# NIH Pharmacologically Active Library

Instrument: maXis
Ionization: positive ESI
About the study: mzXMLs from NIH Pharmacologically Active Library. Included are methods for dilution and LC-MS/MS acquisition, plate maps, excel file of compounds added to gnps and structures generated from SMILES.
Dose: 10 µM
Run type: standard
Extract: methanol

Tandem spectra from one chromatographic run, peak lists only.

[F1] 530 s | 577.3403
240.959:100 575.419:43 409.147:41 411.141:29 188.945:28 242.956:28 168.937:27 577.344:25 183.954:23 557.435:21 180.094:20 122.102:19 198.955:18 350.173:18 109.857:17 202.089:17 170.935:17 412.159:17

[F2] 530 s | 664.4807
551.327:100 664.475:80 607.384:78 552.327:74 662.492:47 495.265:43 439.210:40 278.144:36 345.166:35 440.198:31 661.474:30 334.201:29 608.383:28 288.131:27 510.341:27 204.117:26 497.271:26 163.119:24

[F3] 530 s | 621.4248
240.961:100 242.958:98 621.424:98 579.327:46 411.149:39 577.327:35 168.939:27 578.339:25 619.406:24 244.963:23 241.963:23 579.447:22 243.962:22 410.149:21 409.143:19 618.518:18 619.516:16 489.828:16

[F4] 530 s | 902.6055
902.593:100 900.613:38 303.121:37 331.118:37 900.547:31 726.483:30 219.109:26 147.094:23 314.171:23 842.576:23 843.572:23 342.161:23 388.180:22 730.450:22 321.145:21 782.559:21 486.284:21 786.510:20

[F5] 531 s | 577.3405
240.959:100 409.147:40 577.345:28 242.956:28 575.426:20 180.097:20 575.372:13 410.158:12 222.948:11 130.162:11 170.931:11 275.272:10 303.158:10 214.106:10 241.005:9 287.140:9 311.188:9 150.931:9

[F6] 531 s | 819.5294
819.523:100 759.486:42 816.556:40 231.103:37 259.097:35 243.101:28 445.254:26 761.508:26 760.506:25 708.405:23 323.116:23 361.165:23 587.350:22 277.115:22 392.280:21 817.571:20 756.536:20 306.097:19

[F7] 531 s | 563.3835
561.410:100 215.176:51 541.420:44 122.096:42 455.388:39 532.340:39 561.875:39 193.189:38 220.213:37 113.072:36 367.202:36 472.877:36 319.163:35 469.706:34 561.338:34 108.084:33 523.377:33 180.098:31

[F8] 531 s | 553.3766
550.628:100 551.636:63 551.410:60 551.353:55 551.319:41 553.380:36 430.352:31 110.976:30 312.190:29 249.143:28 453.288:28 359.376:27 551.523:27 450.415:26 189.070:25 206.902:25 171.137:25 298.343:25

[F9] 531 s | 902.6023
902.603:100 782.550:49 842.588:39 285.110:31 406.172:30 267.110:29 342.167:29 257.117:28 360.185:28 370.165:28 321.132:28 388.176:26 321.174:25 730.465:24 343.169:24 314.180:23 670.433:23 272.207:22

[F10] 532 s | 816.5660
323.107:100 816.562:97 814.541:60 277.108:54 756.516:54 759.492:53 261.109:50 587.352:50 707.408:49 813.550:45 701.454:44 241.087:44 213.088:42 231.099:38 305.099:36 379.183:36 361.164:36 233.116:35

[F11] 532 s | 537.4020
537.396:100 369.206:4 370.214:1 528.050:1 190.163:1 91.005:1 144.023:1 333.261:1 299.104:1 169.829:1 238.106:1 375.841:1 417.822:1 426.890:1 534.383:1 291.803:1 47.032:1 156.911:1

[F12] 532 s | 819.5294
819.527:100 305.104:37 259.095:35 323.111:24 647.384:20 816.560:19 817.560:18 287.091:17 231.099:16 759.501:16 587.359:14 645.431:14 644.402:13 761.518:12 760.486:11 707.402:11 344.157:10 260.100:10

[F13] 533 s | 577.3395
240.957:100 222.952:49 577.343:48 168.940:48 575.422:44 186.950:36 575.384:34 241.964:33 333.188:32 409.149:31 411.144:30 463.297:28 170.933:28 224.945:24 329.240:24 489.286:22 108.916:21 184.933:21

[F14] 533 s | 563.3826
561.391:100 122.094:59 123.114:44 148.052:44 478.499:43 416.911:42 380.346:40 523.454:35 352.168:34 180.096:32 317.884:32 560.393:31 547.504:29 285.248:28 389.079:27 561.503:27 479.483:27 525.401:27

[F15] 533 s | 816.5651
816.561:100 323.111:73 305.106:60 756.517:39 644.413:29 241.084:26 259.096:24 759.498:24 213.096:24 277.099:22 231.098:21 756.557:21 814.550:21 647.378:21 261.114:20 392.282:20 662.554:20 531.300:19

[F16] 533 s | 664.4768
552.345:100 439.197:96 495.268:64 664.474:50 242.114:49 372.254:47 553.352:46 278.134:44 383.144:41 551.327:40 391.269:37 260.123:36 506.345:35 510.340:35 280.161:34 662.942:34 174.091:33 177.128:33

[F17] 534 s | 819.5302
819.520:100 287.088:34 305.101:30 277.108:29 759.503:28 323.112:26 817.564:24 259.096:20 756.540:20 816.545:16 213.092:16 269.070:16 817.040:14 475.232:14 438.266:13 471.273:13 241.086:13 550.409:13

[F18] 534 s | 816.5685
287.089:100 323.117:97 759.497:92 814.554:89 305.103:64 259.101:54 213.089:52 813.560:51 193.089:51 324.117:48 241.090:44 231.106:41 363.164:41 592.319:40 351.178:39 283.118:38 532.298:38 293.170:36

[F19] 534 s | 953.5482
563.222:100 163.111:91 619.287:75 675.359:73 149.060:43 415.174:40 676.350:36 107.048:33 731.411:26 732.422:23 527.305:20 620.288:19 677.368:18 471.237:17 767.347:17 437.207:16 565.244:16 896.605:16

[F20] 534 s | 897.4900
563.227:100 619.285:77 107.051:67 163.112:52 149.060:45 675.356:41 205.120:30 219.175:24 873.554:20 527.310:19 147.082:19 620.300:19 676.366:18 360.939:18 402.061:18 535.322:18 317.156:17 379.201:17

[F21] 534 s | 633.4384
633.431:100 116.112:24 403.891:24 122.098:22 522.329:22 563.388:22 180.095:21 522.347:21 631.435:21 308.147:21 374.287:21 523.362:21 311.363:20 99.031:19 253.094:19 521.307:19 514.485:19 536.263:18

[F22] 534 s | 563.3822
563.374:100 561.340:26 561.404:24 341.173:14 561.376:13 403.935:12 292.302:11 272.245:11 561.303:11 430.206:11 282.698:10 459.507:10 413.451:10 499.739:10 561.357:10 443.304:10 560.362:10 346.206:9

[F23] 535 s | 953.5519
163.113:100 563.227:91 675.355:59 731.408:52 619.285:46 564.232:45 415.173:40 319.120:36 376.176:26 149.058:26 249.109:25 732.422:24 164.114:24 147.080:23 255.102:23 537.395:22 565.231:20 311.166:20

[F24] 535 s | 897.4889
563.226:100 163.111:80 675.349:67 107.050:54 149.061:51 219.177:48 677.372:33 564.229:32 840.580:32 164.113:31 676.350:30 619.297:29 173.802:25 473.248:23 733.506:23 108.049:22 264.084:22 393.728:22

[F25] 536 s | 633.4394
523.331:100 631.450:91 521.302:71 337.163:53 577.383:53 578.493:53 122.098:52 242.084:52 272.130:52 257.237:51 170.057:50 401.220:50 617.498:50 167.075:48 364.183:48 522.300:48 524.321:47 403.000:46

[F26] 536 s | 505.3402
503.304:100 402.037:97 503.401:97 254.242:81 283.770:76 303.993:76 143.083:75 162.129:75 502.573:75 364.183:73 421.229:73 301.289:63 159.110:61 163.147:60 250.136:60 389.329:60 95.082:57 487.354:54

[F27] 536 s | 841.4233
563.224:100 149.059:92 675.356:83 663.422:73 839.531:70 619.306:69 107.050:60 730.496:60 541.395:55 219.100:53 175.114:51 351.089:51 389.286:50 287.166:49 369.275:47 186.122:46 422.157:46 501.400:46

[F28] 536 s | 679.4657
679.464:100 677.451:40 549.296:38 181.044:33 163.073:26 253.068:25 676.461:24 162.061:23 255.223:21 676.372:20 179.061:20 297.261:20 371.224:20 181.083:19 109.101:19 495.965:19 335.202:18 567.331:18

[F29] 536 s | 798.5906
798.587:100 574.326:65 686.461:62 795.543:43 247.045:39 117.088:38 753.592:36 254.115:35 796.545:33 323.108:32 378.225:30 122.100:29 59.997:28 227.195:28 339.176:28 381.192:28 533.386:28 543.375:28

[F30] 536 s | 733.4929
733.489:100 163.112:88 621.363:68 235.097:53 622.380:32 217.084:30 236.101:28 239.091:27 279.085:26 207.099:25 562.341:25 163.069:24 449.221:24 560.695:23 233.083:23 205.083:22 509.234:22 618.421:22
